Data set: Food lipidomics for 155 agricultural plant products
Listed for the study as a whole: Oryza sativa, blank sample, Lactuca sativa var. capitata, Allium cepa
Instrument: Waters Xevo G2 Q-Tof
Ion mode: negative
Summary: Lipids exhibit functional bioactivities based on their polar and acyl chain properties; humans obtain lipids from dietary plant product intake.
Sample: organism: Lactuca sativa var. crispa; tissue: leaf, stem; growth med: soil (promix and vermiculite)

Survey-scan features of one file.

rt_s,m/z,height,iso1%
305,961.508,3.5e2,-
305,1023.487,2.9e2,-
305,1069.718,1.7e2,-
305,322.717,1.7e2,-
306,835.622,4.3e2,-
306,943.498,3.4e2,-
306,989.523,3.0e2,-
306,857.617,2.0e2,-
306,672.470,4.8e2,-
306,956.534,4.2e2,-
306,691.437,3.7e2,-
306,900.686,2.5e2,-
306,884.643,3.2e2,-
306,768.570,2.3e2,-
306,134.034,2.0e2,-
306,838.564,1.9e2,-
306,158.976,6.9e2,-
306,797.597,5.1e2,40
306,887.648,3.4e2,-
306,685.485,3.1e2,-
307,800.536,4.6e2,-
307,1021.479,4.0e2,-
307,896.604,3.6e2,-
307,833.518,2.8e2,-
307,982.533,2.0e2,-
307,819.568,1.9e2,-
307,861.639,7.3e2,42
307,802.554,6.9e2,-
307,144.881,3.2e2,-
307,981.501,3.2e2,-
307,1086.486,1.9e2,-
307,596.461,6.0e2,-
307,670.445,2.8e2,-
307,960.489,2.6e2,-
307,123.057,2.5e2,-
307,1008.530,1.9e2,-
307,629.475,1.6e2,-
307,859.620,6.4e2,-
307,596.452,5.5e2,-
307,1012.518,4.9e2,-
307,673.467,3.3e2,-
307,637.498,3.0e2,-
307,822.564,2.1e2,-
308,840.586,6.4e2,-
308,859.635,5.9e2,-
308,599.532,5.6e2,-
308,830.589,4.4e2,-
308,862.634,2.8e2,-
308,850.595,1.8e2,-
308,696.464,6.9e2,42
308,137.008,4.1e2,-
308,723.572,2.8e2,-
308,600.522,2.0e2,-
308,626.556,6.2e2,35
308,796.589,6.0e2,-
308,829.599,2.9e2,-
308,672.466,2.9e2,-
308,745.511,1.7e2,-
309,884.555,6.0e2,65
309,197.807,5.5e2,-
309,803.562,2.8e2,-
309,219.844,2.7e2,-
309,134.892,2.5e2,-
309,959.480,2.2e2,-
309,837.611,2.2e2,-
309,485.286,2.0e2,-
309,669.457,4.8e2,-
309,694.453,4.2e2,-
309,860.633,4.2e2,-
309,840.573,7.2e2,-
309,673.475,2.2e2,-
309,674.485,1.9e2,-
309,199.807,2.3e2,-
309,741.613,2.1e2,-
309,805.575,1.9e2,-
310,736.620,2.9e2,-
310,1075.696,2.1e2,-
310,1006.536,4.4e2,-
310,996.522,3.4e2,-
310,995.536,3.4e2,-
310,1582.084,2.8e2,-
310,961.511,2.4e2,-
310,998.588,1.8e2,-
311,982.536,4.8e2,63
311,1022.583,4.7e2,-
311,968.542,3.9e2,-
311,195.813,3.5e2,-
311,1045.567,2.8e2,-
311,1009.566,2.7e2,-
311,985.549,2.4e2,-
312,1082.413,7.1e2,-
312,724.609,5.6e2,-
312,654.607,4.3e2,-
312,693.463,2.6e2,-
312,1075.585,2.1e2,-
312,1072.371,2.0e2,-
312,1018.577,1.6e2,-
313,938.260,6.8e2,-
313,1079.405,5.6e2,-
313,1055.531,4.4e2,-
